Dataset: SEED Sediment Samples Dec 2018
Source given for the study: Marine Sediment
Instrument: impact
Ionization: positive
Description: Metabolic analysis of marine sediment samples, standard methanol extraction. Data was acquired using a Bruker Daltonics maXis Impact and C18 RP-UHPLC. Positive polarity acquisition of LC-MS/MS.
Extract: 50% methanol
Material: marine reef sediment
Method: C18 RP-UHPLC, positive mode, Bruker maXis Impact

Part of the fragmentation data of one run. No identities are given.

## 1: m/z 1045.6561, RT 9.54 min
[200.9506,0.023], [226.9490,0.054], [977.6684,1.000], [978.6718,0.537], [979.6775,0.151], [980.6785,0.040], [1042.7432,0.031], [1045.6641,0.031]

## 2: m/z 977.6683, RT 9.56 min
[158.9626,0.006], [200.9506,0.008], [226.9480,0.020], [227.1995,0.016], [336.9260,0.007], [362.9281,0.011], [430.9129,0.012], [933.6449,0.021], [934.6452,0.016], [944.6205,0.006], [945.1116,0.007], [977.6689,1.000]

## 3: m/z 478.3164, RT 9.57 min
[80.9483,0.094], [90.9764,0.208], [158.9624,0.095], [184.8870,0.093], [216.9215,0.131], [227.1999,0.095], [475.2875,0.093], [478.3154,1.000]

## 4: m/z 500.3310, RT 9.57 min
[90.9766,0.487], [158.9637,1.000], [184.8886,0.234], [226.8740,0.042], [226.9505,0.549], [252.8754,0.226], [497.3847,0.067]

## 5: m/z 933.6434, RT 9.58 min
[933.6431,1.000]

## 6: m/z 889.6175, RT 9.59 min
[889.6179,1.000], [890.0182,0.008]

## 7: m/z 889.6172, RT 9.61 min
[889.6180,1.000], [890.0184,0.010]

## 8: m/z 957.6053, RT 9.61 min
[226.9510,0.030], [889.6174,1.000], [890.6212,0.539], [891.6230,0.143], [892.6244,0.034], [953.6840,0.178], [954.6871,0.212], [955.6909,0.082], [957.6176,0.040]

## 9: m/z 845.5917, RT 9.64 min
[845.5925,1.000], [845.9818,0.016], [846.0808,0.010]

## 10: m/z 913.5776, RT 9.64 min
[845.5913,1.000], [846.5947,0.497], [847.5980,0.138], [848.6000,0.031], [909.6597,0.059], [910.6618,0.057]

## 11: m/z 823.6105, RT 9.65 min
[227.1993,1.000], [228.2030,0.161], [523.3594,0.021], [821.6060,0.243], [823.6094,0.035]

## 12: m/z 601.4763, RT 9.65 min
[64.9786,0.071], [90.9767,0.171], [158.9650,0.266], [200.9507,1.000], [226.9497,0.230], [227.9501,0.070], [258.9115,0.057], [321.2370,0.334], [322.2354,0.091], [326.8972,0.095], [336.9280,0.070], [352.7977,0.059], [559.2928,0.158], [560.2989,0.048], [577.0460,0.051], [599.4445,0.055], [601.4768,0.792]

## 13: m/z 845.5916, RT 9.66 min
[845.5916,1.000]

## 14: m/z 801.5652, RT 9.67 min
[801.5662,1.000], [801.9456,0.010], [802.0428,0.006]

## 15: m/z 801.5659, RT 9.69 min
[801.5664,1.000], [801.9456,0.015], [802.0428,0.010]

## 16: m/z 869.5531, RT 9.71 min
[158.9615,0.044], [200.9520,0.072], [216.9240,0.025], [226.9498,0.145], [336.9258,0.028], [362.9262,0.028], [394.8886,0.022], [430.9161,0.022], [801.5638,1.000], [802.5659,0.415], [803.5718,0.150], [804.5776,0.020], [865.6301,0.060], [866.6326,0.060], [867.6403,0.028], [869.5646,0.164]

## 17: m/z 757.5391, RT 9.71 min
[757.5399,1.000], [757.9081,0.013], [758.0029,0.008]

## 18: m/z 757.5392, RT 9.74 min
[757.5390,1.000], [757.9070,0.006]

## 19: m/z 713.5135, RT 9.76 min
[713.5132,1.000], [713.8696,0.006]

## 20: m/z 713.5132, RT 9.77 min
[713.5140,1.000], [713.8710,0.012], [713.9637,0.007]

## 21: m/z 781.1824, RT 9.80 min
[158.9629,0.013], [200.9501,0.015], [216.9209,0.009], [226.9504,0.031], [234.9086,0.007], [310.9254,0.012], [320.8603,0.008], [336.9277,0.008], [352.8945,0.008], [355.0646,0.008], [356.0646,0.007], [378.9152,0.007], [514.8876,0.006], [713.5152,0.092], [714.5179,0.037], [715.5112,0.005], [743.9863,0.005], [777.5891,0.005], [778.1514,0.006], [778.4957,0.007], [779.5177,0.007], [781.1824,1.000]

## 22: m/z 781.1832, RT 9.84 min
[90.9751,0.045], [158.9637,0.141], [200.9511,0.218], [216.9241,0.097], [218.9176,0.042], [226.9487,0.267], [227.9536,0.034], [242.9360,0.036], [252.8739,0.035], [310.9254,0.103], [320.8577,0.055], [336.9213,0.074], [378.9051,0.043], [404.9223,0.046], [582.8736,0.037], [758.1248,0.040], [778.1501,0.058], [778.4901,0.053], [778.8141,0.091], [779.1515,0.057], [779.4835,0.076], [781.1839,1.000]

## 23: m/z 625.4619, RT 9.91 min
[158.9638,0.031], [216.9206,0.045], [226.9490,0.059], [331.9534,0.022], [393.9689,0.031], [413.9718,0.021], [415.9713,0.027], [475.9901,0.027], [477.9861,0.068], [540.0033,0.116], [541.0038,0.022], [558.0120,0.040], [622.0248,1.000], [623.0262,0.212], [625.4611,0.835]

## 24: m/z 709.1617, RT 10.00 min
[90.9770,0.074], [158.9637,0.229], [174.9547,0.120], [200.9514,1.000], [216.9208,0.076], [226.9504,0.431], [232.9095,0.134], [252.8745,0.074], [310.9189,0.072], [320.8601,0.094], [336.9244,0.301], [368.8860,0.100], [378.9125,0.077], [677.9395,0.065], [685.4355,0.072], [689.4312,0.079], [705.7733,0.071], [706.1127,0.125], [706.7955,0.091], [707.1667,0.255], [707.4500,0.385], [709.1634,0.527]

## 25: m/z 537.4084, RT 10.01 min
[64.9798,0.020], [90.9740,0.019], [158.9625,0.013], [200.9509,0.326], [226.8850,0.011], [226.9553,0.024], [256.2637,0.166], [274.2704,0.017], [282.2757,0.057], [283.2606,0.086], [284.2926,0.083], [285.2953,0.015], [299.3066,0.013], [302.3099,0.015], [311.2918,0.097], [312.2901,0.014], [336.9232,0.020], [537.4090,1.000]

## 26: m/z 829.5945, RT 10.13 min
[90.9773,0.073], [158.9643,0.159], [200.9503,0.059], [216.9215,0.213], [218.9182,0.039], [226.9501,0.546], [227.9499,0.034], [232.9064,0.028], [284.9109,0.037], [294.9400,0.062], [336.9205,0.035], [352.8969,0.108], [354.8947,0.059], [362.9233,0.121], [420.8826,0.108], [422.8796,0.062], [430.9099,0.066], [488.8701,0.060], [826.5513,0.059], [827.5574,0.032], [828.0390,0.062], [829.5939,1.000]

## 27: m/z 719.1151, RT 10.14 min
[90.9751,0.132], [158.9618,0.202], [174.9514,0.347], [200.9525,0.362], [216.9207,0.154], [218.9207,0.077], [226.9492,0.439], [242.9376,0.121], [252.8769,0.232], [294.9361,0.098], [310.8340,0.136], [310.9254,0.308], [320.8603,0.100], [378.8215,0.133], [378.9159,0.177], [380.8166,0.076], [446.8027,0.089], [625.3624,0.417], [625.6910,0.279], [626.0323,0.102], [698.7662,0.124], [719.1104,1.000]

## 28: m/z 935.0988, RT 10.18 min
[90.9776,0.034], [158.9622,0.071], [200.9514,0.118], [216.9221,0.029], [226.9493,0.338], [320.8626,0.038], [336.9245,0.038], [362.9247,0.064], [388.8477,0.051], [394.8821,0.031], [404.9104,0.026], [430.9095,0.052], [530.8594,0.028], [794.4826,0.065], [794.9797,0.030], [795.4641,0.025], [868.5569,0.032], [869.0551,0.036], [903.5757,0.107], [904.0811,0.080], [904.5840,0.061], [935.0963,1.000]

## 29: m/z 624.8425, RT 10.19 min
[158.9623,0.030], [216.9217,0.056], [226.9492,0.067], [393.9662,0.024], [477.9874,0.045], [540.0012,0.116], [558.0106,0.031], [622.0242,1.000], [623.0267,0.153]

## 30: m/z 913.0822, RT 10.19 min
[158.9637,0.079], [200.9518,0.131], [216.9241,0.049], [226.9488,0.196], [310.9266,0.030], [336.9248,0.066], [352.8951,0.040], [362.9287,0.029], [368.8815,0.039], [378.9135,0.029], [446.8951,0.032], [472.8977,0.062], [504.8590,0.051], [640.8246,0.028], [772.4611,0.071], [772.9633,0.056], [846.5378,0.047], [847.0473,0.034], [881.5603,0.105], [882.0676,0.080], [882.5601,0.046], [913.0816,1.000]

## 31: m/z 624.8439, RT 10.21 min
[158.9631,0.033], [216.9219,0.060], [226.9504,0.095], [393.9711,0.023], [415.9702,0.027], [455.9837,0.027], [475.9910,0.028], [477.9881,0.047], [540.0036,0.130], [541.0067,0.020], [558.0128,0.036], [622.0264,1.000], [623.0294,0.145]

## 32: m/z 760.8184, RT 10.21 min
[90.9754,0.062], [158.9631,0.300], [200.9514,0.121], [216.9223,0.384], [217.9280,0.044], [218.9187,0.163], [226.9515,1.000], [227.9542,0.055], [232.9056,0.025], [284.9070,0.048], [294.9389,0.086], [336.9205,0.068], [352.8961,0.256], [354.8902,0.091], [362.9216,0.107], [420.8813,0.239], [422.8769,0.032], [430.9125,0.067], [472.8922,0.027], [757.5330,0.147], [758.4952,0.125], [758.9987,0.105]

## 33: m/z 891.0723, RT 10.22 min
[158.9633,0.142], [200.9506,0.040], [216.9228,0.060], [218.9169,0.038], [226.9502,0.368], [336.9254,0.032], [352.8952,0.083], [354.8930,0.036], [362.9198,0.036], [412.8499,0.051], [420.8823,0.051], [430.9156,0.045], [480.8487,0.034], [488.8721,0.045], [750.4520,0.100], [750.9501,0.089], [824.5382,0.032], [825.5303,0.037], [859.5483,0.074], [860.0532,0.061], [860.5449,0.044], [891.0715,1.000]

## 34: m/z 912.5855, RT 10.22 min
[90.9780,0.059], [158.9627,0.217], [200.9519,0.156], [216.9208,0.106], [226.9498,0.432], [336.9252,0.208], [362.9222,0.058], [368.8850,0.066], [378.9146,0.079], [404.9101,0.106], [420.8853,0.052], [430.9139,0.059], [436.8713,0.056], [472.8968,0.095], [540.8881,0.060], [572.8515,0.102], [772.4645,0.136], [846.5513,0.116], [847.5491,0.056], [855.2081,0.054], [882.0631,0.089], [912.5872,1.000]

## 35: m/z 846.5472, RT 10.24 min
[158.9635,0.191], [200.9513,0.261], [216.9200,0.071], [226.9512,0.279], [232.9104,0.051], [242.9406,0.056], [310.9260,0.061], [336.9245,0.154], [352.8972,0.051], [368.8844,0.068], [370.8925,0.047], [378.9114,0.082], [404.9105,0.077], [436.8742,0.063], [472.9077,0.043], [504.8553,0.067], [706.4217,0.078], [706.9266,0.100], [781.0040,0.039], [815.5262,0.073], [816.0309,0.053], [846.5472,1.000]

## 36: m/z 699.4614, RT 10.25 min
[90.9767,0.072], [158.9636,0.272], [200.9523,0.101], [216.9217,0.052], [218.9200,0.024], [226.9506,1.000], [294.8627,0.025], [294.9368,0.050], [362.9249,0.091], [368.8873,0.024], [394.8791,0.025], [430.9117,0.043], [697.5189,0.406], [699.4631,0.170]

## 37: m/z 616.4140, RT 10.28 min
[80.9500,0.158], [90.9766,0.202], [158.9620,0.390], [200.9508,0.200], [206.8920,0.098], [216.9203,1.000], [218.9184,0.369], [226.9493,0.691], [344.8638,0.116], [352.8965,0.128], [455.9877,0.277], [475.9848,0.121], [477.9895,0.101], [539.9992,0.448], [558.0280,0.249], [612.9133,0.101], [613.3404,0.245], [613.4231,0.212], [616.4109,0.994]

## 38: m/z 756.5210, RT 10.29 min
[90.9767,0.092], [158.9626,0.168], [200.9519,0.137], [216.9214,0.590], [218.9201,0.134], [226.9506,1.000], [284.9096,0.049], [294.9319,0.066], [326.9005,0.048], [336.9278,0.102], [352.8958,0.222], [354.8928,0.034], [362.9265,0.086], [404.9134,0.033], [420.8857,0.175], [430.9148,0.061], [488.9914,0.035], [556.8632,0.047], [721.4713,0.065], [753.5030,0.055], [754.4991,0.060], [756.5286,0.613]

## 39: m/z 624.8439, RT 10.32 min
[158.9633,0.037], [216.9206,0.065], [226.9504,0.088], [393.9695,0.026], [475.9905,0.028], [477.9880,0.052], [540.0028,0.105], [558.0176,0.043], [622.0262,1.000], [623.0289,0.179]

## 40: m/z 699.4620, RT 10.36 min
[90.9771,0.052], [158.9637,0.222], [190.9221,0.029], [200.9513,0.102], [216.9204,0.028], [226.9500,1.000], [227.9543,0.042], [294.9379,0.024], [326.8972,0.020], [362.8499,0.023], [362.9222,0.104], [696.4379,0.025], [699.4645,0.075]

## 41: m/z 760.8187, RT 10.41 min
[158.9645,0.190], [200.9501,0.051], [216.9225,0.481], [218.9177,0.101], [226.9509,1.000], [227.9536,0.046], [284.9099,0.047], [294.9365,0.078], [352.8969,0.223], [354.8937,0.079], [362.9246,0.106], [420.8811,0.120], [422.8764,0.049], [488.8709,0.039], [625.3828,0.138], [625.8835,0.116], [626.3840,0.034], [756.9961,0.108], [757.5004,0.132], [758.0017,0.048], [758.4996,0.075], [759.0127,0.032]

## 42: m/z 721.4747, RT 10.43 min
[90.9765,0.014], [158.9630,0.038], [174.9523,0.029], [200.9520,0.028], [216.9211,0.034], [218.9258,0.007], [226.9510,0.074], [243.9398,0.007], [310.9266,0.024], [320.8612,0.012], [336.9197,0.010], [352.9055,0.007], [362.9184,0.008], [378.9131,0.016], [581.3572,0.174], [581.8577,0.118], [582.3599,0.039], [582.8613,0.012], [583.3527,0.007], [685.4260,0.014], [719.2044,0.007], [721.4741,1.000]

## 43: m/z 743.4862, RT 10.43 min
[90.9763,0.020], [158.9630,0.063], [200.9514,0.654], [201.9549,0.021], [216.9220,0.080], [218.9267,0.021], [226.9493,0.172], [336.9256,0.277], [404.9076,0.064], [472.8970,0.047], [602.8554,0.018], [603.3687,0.132], [603.8774,0.088], [604.3806,0.038], [604.8625,0.024], [677.9443,0.029], [712.4692,0.042], [712.9702,0.028], [740.4757,0.026], [740.8258,0.018], [740.9693,0.019], [743.4875,1.000]

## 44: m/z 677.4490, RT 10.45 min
[64.9791,0.014], [80.9486,0.008], [90.9767,0.010], [135.0025,0.010], [158.9633,0.032], [200.9512,0.277], [201.9541,0.010], [216.9207,0.044], [218.9197,0.014], [226.9502,0.054], [307.2675,0.009], [336.9232,0.062], [404.9111,0.010], [537.3303,0.248], [537.8327,0.154], [538.3333,0.060], [538.8353,0.019], [655.0721,0.007], [675.4237,0.009], [677.4489,1.000]

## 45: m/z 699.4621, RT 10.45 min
[90.9772,0.057], [158.9630,0.095], [190.9230,0.015], [200.9523,0.049], [216.9225,0.025], [226.9499,0.483], [227.9536,0.029], [294.9360,0.025], [362.9243,0.085], [430.9125,0.020], [559.3419,0.266], [559.8438,0.127], [560.3484,0.073], [560.8533,0.012], [696.6671,0.012], [699.4609,1.000]

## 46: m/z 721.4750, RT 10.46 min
[90.9764,0.060], [158.9646,0.203], [174.9519,0.070], [184.8893,0.041], [200.9507,0.104], [216.9213,0.207], [218.9203,0.043], [226.9511,0.346], [242.9412,0.058], [310.8314,0.039], [310.9284,0.098], [352.8964,0.041], [378.9132,0.041], [394.8931,0.034], [581.3556,0.189], [581.8554,0.168], [582.3592,0.041], [655.4290,0.062], [685.4286,0.093], [690.4620,0.071], [707.6965,0.036], [721.4744,1.000]

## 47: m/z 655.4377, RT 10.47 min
[80.9492,0.011], [90.9751,0.016], [158.9639,0.067], [200.9510,0.045], [216.9203,0.046], [226.9500,0.087], [248.8838,0.015], [297.2807,0.009], [336.9223,0.018], [352.8866,0.008], [515.3160,0.227], [515.8182,0.140], [516.3197,0.053], [516.8143,0.008], [653.3873,0.009], [655.4350,1.000]

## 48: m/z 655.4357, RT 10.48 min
[90.9778,0.029], [158.9622,0.141], [200.9506,0.054], [216.9224,0.099], [218.9207,0.038], [226.9503,0.170], [252.8749,0.020], [307.2651,0.018], [326.9002,0.020], [515.3189,0.293], [515.8182,0.168], [516.3285,0.037], [653.4279,0.017], [655.4373,1.000]

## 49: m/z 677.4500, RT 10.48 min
[64.9782,0.040], [90.9762,0.030], [158.9643,0.092], [200.9512,1.000], [202.9555,0.046], [216.9207,0.171], [218.9183,0.058], [226.9494,0.234], [268.9334,0.031], [336.9238,0.374], [342.8682,0.026], [362.9278,0.034], [404.9100,0.050], [537.3304,0.120], [537.8360,0.068], [538.3327,0.027], [675.4359,0.045], [677.4503,0.686]

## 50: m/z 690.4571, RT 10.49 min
[82.9454,0.013], [90.9768,0.043], [158.9633,0.148], [200.9524,0.052], [206.8932,0.013], [216.8927,0.016], [216.9220,0.354], [218.9196,0.043], [226.9503,0.581], [227.9532,0.022], [284.9101,0.032], [294.9360,0.034], [352.8947,0.111], [354.8886,0.012], [362.9289,0.018], [420.8834,0.039], [430.9120,0.015], [655.4407,0.013], [656.4627,0.023], [656.9304,0.015], [687.4455,0.053], [690.4573,1.000]

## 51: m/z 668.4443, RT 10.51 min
[90.9767,0.038], [140.0637,0.010], [158.9635,0.133], [174.9551,0.010], [190.9224,0.028], [200.9507,0.179], [216.9201,0.019], [218.9211,0.010], [226.9504,0.232], [227.9525,0.013], [258.9091,0.010], [294.9358,0.021], [311.2933,0.026], [326.8932,0.025], [328.8916,0.012], [336.9279,0.023], [362.9223,0.025], [394.8879,0.015], [666.0972,0.010], [668.4434,1.000]

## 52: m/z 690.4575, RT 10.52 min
[90.9771,0.190], [158.9631,0.294], [200.9529,0.090], [216.9216,0.669], [218.9209,0.106], [226.9498,0.952], [227.9557,0.029], [284.9082,0.038], [294.9385,0.050], [336.9279,0.036], [352.8982,0.173], [354.8936,0.040], [362.9268,0.072], [420.8881,0.089], [430.9086,0.026], [666.7790,0.040], [668.1052,0.024], [687.4490,0.082], [688.4449,0.030], [688.9494,0.025], [690.4564,1.000]

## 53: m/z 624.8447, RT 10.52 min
[90.9763,0.025], [158.9642,0.048], [216.9214,0.072], [218.9187,0.028], [226.9507,0.110], [393.9694,0.027], [413.9732,0.022], [415.9672,0.025], [455.9890,0.020], [477.9876,0.040], [540.0010,0.112], [558.0126,0.041], [622.0256,1.000], [623.0303,0.172]

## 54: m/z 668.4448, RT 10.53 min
[59.9319,0.020], [80.9483,0.018], [90.9763,0.087], [132.9867,0.020], [158.9637,0.242], [190.9234,0.068], [200.9511,0.311], [216.9237,0.055], [226.9499,0.398], [227.9527,0.021], [258.9075,0.015], [283.2668,0.023], [311.2913,0.088], [312.2934,0.019], [326.8944,0.039], [328.8962,0.028], [336.9287,0.048], [362.9260,0.019], [394.8789,0.018], [665.4445,0.031], [666.6433,0.019], [668.4423,1.000]

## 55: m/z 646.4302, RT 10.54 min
[90.9762,0.018], [148.9370,0.011], [158.9617,0.037], [200.9522,0.018], [216.9218,0.036], [218.9173,0.019], [226.9532,0.037], [326.8993,0.012], [336.9214,0.016], [643.4202,0.021], [643.4923,0.011], [643.9401,0.016], [646.4303,1.000]

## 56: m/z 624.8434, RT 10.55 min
[158.9632,0.068], [216.9212,0.089], [226.9504,0.123], [393.9702,0.027], [455.9824,0.026], [475.9931,0.024], [477.9859,0.052], [540.0039,0.106], [558.0148,0.041], [622.0254,1.000], [623.0289,0.152]

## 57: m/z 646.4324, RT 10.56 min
[90.9755,0.026], [158.9660,0.084], [200.9534,0.080], [216.9223,0.166], [218.9154,0.034], [226.9531,0.110], [644.4205,0.026], [644.4915,0.024], [644.5703,0.024], [646.4312,1.000]

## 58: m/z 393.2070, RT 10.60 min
[90.9772,0.108], [158.9611,0.051], [226.9505,0.070], [391.1954,0.040], [391.2551,0.035], [393.2071,1.000]

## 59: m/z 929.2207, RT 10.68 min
[90.9773,0.161], [158.9635,0.399], [200.9496,0.215], [216.9209,0.243], [218.9186,0.094], [226.9498,1.000], [284.9071,0.089], [294.9389,0.074], [336.9273,0.092], [352.8988,0.220], [362.9267,0.170], [394.8890,0.060], [420.8812,0.205], [422.8769,0.089], [430.9107,0.186], [488.8669,0.064], [498.8951,0.063], [520.8292,0.060], [556.8589,0.079], [682.8163,0.062], [892.5938,0.104], [929.2231,0.604]

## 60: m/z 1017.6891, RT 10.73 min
[90.9781,0.118], [158.9634,0.345], [200.9528,0.341], [216.9232,0.254], [226.9511,1.000], [227.9518,0.110], [294.9364,0.099], [336.9270,0.323], [342.8734,0.075], [352.8985,0.155], [362.9222,0.164], [378.9144,0.118], [404.9151,0.144], [410.8554,0.145], [412.8472,0.083], [420.8834,0.151], [430.9118,0.201], [472.8986,0.296], [540.8820,0.238], [546.8332,0.108], [608.8740,0.124], [1017.6846,0.832]

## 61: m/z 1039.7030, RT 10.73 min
[90.9764,0.100], [158.9637,0.205], [200.9525,0.116], [216.9212,0.125], [226.9516,1.000], [284.9149,0.046], [294.9407,0.191], [336.9269,0.081], [362.9232,0.482], [420.8866,0.054], [430.9106,0.681], [436.8722,0.045], [498.8983,0.211], [566.8820,0.125], [572.8474,0.056], [634.8743,0.158], [702.8600,0.103], [770.8571,0.060], [1002.1463,0.049], [1002.6450,0.054], [1003.1699,0.048], [1039.6954,0.181]

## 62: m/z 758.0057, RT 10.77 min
[80.9501,0.027], [90.9775,0.058], [158.9638,0.227], [200.9515,0.096], [216.9219,0.479], [218.9190,0.141], [226.9505,1.000], [284.9058,0.057], [294.9375,0.078], [336.9181,0.026], [352.8971,0.207], [354.8934,0.047], [362.9243,0.091], [420.8839,0.178], [422.8792,0.026], [436.8753,0.021], [488.8716,0.031], [755.4514,0.029], [758.0078,0.212]

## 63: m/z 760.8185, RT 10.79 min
[90.9772,0.052], [158.9632,0.210], [200.9526,0.071], [216.9215,0.410], [218.9188,0.089], [226.9510,1.000], [227.9552,0.034], [284.9141,0.024], [294.9358,0.081], [336.9239,0.036], [352.8961,0.176], [353.8980,0.024], [354.8953,0.061], [362.9221,0.091], [420.8810,0.161], [422.8801,0.058], [430.9055,0.039], [488.8627,0.021], [757.5072,0.093], [758.0016,0.060], [758.5081,0.053], [759.0058,0.031]
